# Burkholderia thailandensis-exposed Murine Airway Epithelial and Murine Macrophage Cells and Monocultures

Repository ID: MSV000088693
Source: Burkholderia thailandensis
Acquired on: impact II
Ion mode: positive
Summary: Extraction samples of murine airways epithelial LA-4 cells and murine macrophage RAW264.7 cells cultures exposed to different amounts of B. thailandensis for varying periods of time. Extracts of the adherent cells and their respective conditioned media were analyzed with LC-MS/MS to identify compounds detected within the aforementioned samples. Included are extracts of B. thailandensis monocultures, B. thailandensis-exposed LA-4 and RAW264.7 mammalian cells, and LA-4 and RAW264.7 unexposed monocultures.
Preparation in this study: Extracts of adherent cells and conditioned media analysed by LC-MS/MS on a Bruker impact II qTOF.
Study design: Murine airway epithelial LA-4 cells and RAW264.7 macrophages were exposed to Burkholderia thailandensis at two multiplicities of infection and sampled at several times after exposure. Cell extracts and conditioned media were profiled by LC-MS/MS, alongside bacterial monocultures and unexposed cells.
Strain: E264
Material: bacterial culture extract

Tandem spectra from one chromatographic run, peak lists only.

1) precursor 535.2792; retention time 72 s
(70.0646 21) (116.0702 10) (183.1490 18) (211.1446 22) (213.1233 95)
(249.0979 5) (326.2072 100)

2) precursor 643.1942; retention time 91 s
(70.0644 2) (197.1285 7) (212.1044 1) (258.0542 1) (261.1247 34)
(276.0191 2) (294.0298 8) (296.0278 3) (312.0404 51) (314.0377 23)
(322.0244 7) (324.0222 4) (365.0680 7) (367.0671 4) (383.0775 100)
(385.0751 47) (387.0719 3)

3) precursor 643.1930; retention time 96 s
(70.0649 2) (139.0874 2) (197.1287 5) (212.1031 1) (261.1243 30)
(276.0190 2) (286.0487 2) (294.0299 6) (312.0405 50) (314.0377 21)
(322.0247 6) (324.0224 3) (365.0668 7) (367.0633 4) (383.0771 100)
(385.0748 44) (387.0729 3)

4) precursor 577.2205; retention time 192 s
(70.0644 12) (120.0806 11) (139.0390 4) (152.0714 4) (210.0789 22)
(217.1338 5) (245.1276 4) (278.0352 4) (296.0450 97) (298.0424 40)
(306.0303 12) (331.1611 6) (350.0570 9) (367.0821 100) (369.0791 42)
(575.2814 20)

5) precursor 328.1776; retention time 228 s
(82.0522 19) (86.0963 8) (128.1072 16) (168.0532 5) (213.1238 9)
(248.1386 15) (328.1772 100)

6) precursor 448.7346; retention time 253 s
(70.0645 28) (116.0706 13) (191.0824 8) (213.1236 100) (328.6807 4)
(342.6786 3) (346.1520 13) (363.1787 11) (391.2032 2) (446.2166 4)

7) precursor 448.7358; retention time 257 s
(70.0645 36) (110.0715 13) (191.0814 7) (213.1238 100) (318.1573 4)
(346.1514 14) (363.1779 11)

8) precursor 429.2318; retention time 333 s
(70.0645 83) (72.0801 20) (116.0707 13) (215.1391 66) (220.0752 10)
(237.1032 17) (263.1393 100) (306.1611 5) (429.2307 30)

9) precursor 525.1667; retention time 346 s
(70.0645 100) (120.0806 57) (169.1340 45) (197.1290 22) (213.1244 5)
(217.1341 26) (245.1292 64) (281.0459 50) (283.0436 21) (312.1920 32)
(378.0978 18) (525.1659 65)

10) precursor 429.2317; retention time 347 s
(70.0645 74) (72.0800 14) (116.0701 7) (171.0923 8) (182.0971 13)
(209.1079 26) (215.1392 49) (220.0770 10) (237.1027 17) (263.1396 100)
(306.1624 5) (429.2297 30)

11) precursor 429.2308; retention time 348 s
(70.0643 78) (166.0862 4) (171.0930 8) (209.1074 26) (215.1387 56)
(220.0748 9) (237.1033 21) (263.1390 100) (306.1608 5) (429.2317 30)

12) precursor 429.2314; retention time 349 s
(70.0646 75) (72.0799 19) (209.1075 26) (215.1391 50) (237.1029 21)
(263.1395 100) (306.1592 5) (429.2305 34)

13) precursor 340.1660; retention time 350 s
(70.0646 3) (107.0485 29) (116.0697 2) (136.0632 7) (147.0437 5)
(149.1067 14) (177.1025 27) (206.1291 6) (234.1238 77) (340.1657 100)

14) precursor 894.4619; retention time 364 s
(466.2410 2) (579.3235 1) (678.3935 1) (872.4509 5) (885.9573 1)
(894.4626 100)

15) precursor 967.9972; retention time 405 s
(613.3086 1) (946.4827 2) (959.4905 1) (967.9964 100)

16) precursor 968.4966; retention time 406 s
(613.3077 1) (945.9827 2) (959.4894 1) (968.4977 100)

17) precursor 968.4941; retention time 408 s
(613.3096 1) (945.9824 2) (968.4969 100)

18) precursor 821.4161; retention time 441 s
(70.0643 7) (155.0821 10) (183.1500 13) (213.0866 8) (240.1720 5)
(252.1349 10) (310.1414 7) (327.1673 4) (337.2245 25) (365.2172 10)
(429.2137 18) (457.2078 8) (793.4234 7) (821.4186 100)

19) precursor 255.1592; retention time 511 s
(130.0658 21) (159.0681 100) (184.0761 80) (198.0914 76)

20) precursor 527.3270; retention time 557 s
(173.0836 2) (256.1695 100) (257.1731 17) (272.1644 56)

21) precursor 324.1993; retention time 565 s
(181.0552 5) (194.0643 19) (213.0833 7) (238.0895 5) (306.1895 16)
(324.1991 100)

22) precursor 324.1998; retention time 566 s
(180.0484 7) (194.0639 25) (213.0817 7) (238.0896 5) (306.1884 21)
(324.1992 100)

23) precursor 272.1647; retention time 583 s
(130.0659 5) (144.0806 10) (172.0757 13) (184.0757 8) (198.0919 16)
(272.1649 100)

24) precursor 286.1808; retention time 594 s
(144.0442 3) (159.0674 14) (162.0547 6) (175.0626 6) (184.0765 11)
(198.0919 11) (286.1806 100)

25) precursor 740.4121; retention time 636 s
(123.0658 4) (206.1159 6) (312.1926 5) (448.2454 72) (664.3949 41)
(740.4102 100)

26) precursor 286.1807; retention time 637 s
(144.0448 5) (159.0681 27) (172.0763 15) (175.0629 8) (184.0759 15)
(186.0913 4) (198.0916 12) (212.1070 4) (284.2006 6) (286.1807 100)

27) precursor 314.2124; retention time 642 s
(158.0602 5) (184.0757 38) (196.0764 10) (198.0920 13) (210.0920 4)
(282.1861 100)

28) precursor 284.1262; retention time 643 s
(130.0654 6) (159.0674 14) (173.0835 19) (175.0627 24) (184.0760 42)
(186.0906 5) (196.0764 12) (198.0909 22) (282.1862 53) (284.1265 100)

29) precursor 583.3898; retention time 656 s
(284.2006 100) (285.2037 20) (300.1953 61) (301.1985 11)

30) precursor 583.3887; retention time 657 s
(284.2012 100) (284.3271 1) (285.2039 25) (286.2073 2) (300.1957 71)
(301.1988 14) (302.2020 1)

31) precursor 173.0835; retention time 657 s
(77.0381 4) (118.0648 9) (130.0653 23) (144.0808 100) (173.0828 99)

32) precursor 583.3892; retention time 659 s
(284.2013 100) (284.3272 1) (285.2038 26) (286.2073 2) (300.1958 73)
(301.1988 15)

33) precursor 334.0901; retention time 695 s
(89.0596 6) (318.0589 67) (334.0897 100)

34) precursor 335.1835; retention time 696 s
(89.0595 4) (318.0596 38) (335.1828 100)

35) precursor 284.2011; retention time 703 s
(144.0810 7) (173.0841 54) (174.0885 8) (184.0763 16) (186.0920 10)
(198.0921 8) (212.1079 3) (214.1227 1) (284.2016 100)

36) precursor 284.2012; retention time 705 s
(144.0811 5) (173.0838 47) (184.0762 14) (186.0919 8) (198.0921 8)
(212.1080 2) (284.2016 100)

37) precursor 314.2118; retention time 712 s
(118.0660 4) (130.0658 6) (144.0811 8) (158.0607 4) (173.0838 17)
(184.0763 8) (198.0918 14) (202.0870 3) (212.1073 7) (226.1233 4)
(314.2121 100)

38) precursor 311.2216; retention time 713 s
(144.0811 42) (173.0841 100) (198.0904 91)

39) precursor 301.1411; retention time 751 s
(144.0803 1) (173.0836 4) (176.0715 1) (189.0791 2) (212.1072 1)
(301.1413 100)

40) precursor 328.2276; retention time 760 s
(144.0811 5) (172.0758 12) (184.0767 5) (198.0923 9) (212.1077 6)
(328.2281 100)

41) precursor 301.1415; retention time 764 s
(173.0836 9) (184.0761 2) (198.0921 3) (301.1417 100)

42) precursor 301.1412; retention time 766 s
(144.0809 3) (173.0831 9) (184.0756 3) (198.0915 5) (301.1410 100)

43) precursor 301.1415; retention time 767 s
(144.0814 4) (173.0829 9) (184.0761 4) (198.0923 5) (301.1410 100)

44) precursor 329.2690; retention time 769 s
(75.0433 6) (83.0851 6) (97.1012 7) (111.1164 4) (130.0661 2)
(149.0712 6) (173.0838 9) (176.0713 3) (198.0921 5) (329.2686 100)

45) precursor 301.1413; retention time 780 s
(130.0654 6) (144.0810 6) (173.0835 21) (198.0916 16) (212.1063 7)
(301.1413 100)

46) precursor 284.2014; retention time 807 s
(144.0815 8) (173.0844 74) (186.0924 9) (198.0920 10) (212.1078 4)
(284.2020 100)

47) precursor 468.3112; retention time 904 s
(173.0836 11) (186.0918 5) (200.0713 7) (300.1961 100) (468.3105 43)

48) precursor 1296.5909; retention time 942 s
(637.3032 4) (659.2842 100) (660.2888 37) (977.9346 19) (1293.5948 3)
(1296.5845 48)

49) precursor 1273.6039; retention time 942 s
(525.1796 2) (581.2411 40) (637.3038 100) (1273.5988 53)

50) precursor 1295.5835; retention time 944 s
(637.3051 7) (659.2858 100) (660.2889 35) (977.9366 17) (1293.5916 5)
(1295.5837 55)

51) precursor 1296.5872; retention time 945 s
(637.3058 4) (659.2882 100) (660.2915 35) (977.9398 19) (1294.1052 3)
(1296.5914 52)

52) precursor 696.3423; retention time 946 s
(147.1176 7) (239.0469 5) (337.0251 21) (393.0876 32) (525.1817 23)
(581.2438 42) (637.3049 100) (659.2886 28)

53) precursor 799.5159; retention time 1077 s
(267.1924 5) (315.1054 40) (507.4006 21) (799.5159 100)

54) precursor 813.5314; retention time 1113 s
(267.1940 5) (315.1071 34) (521.4203 18) (813.5331 100)
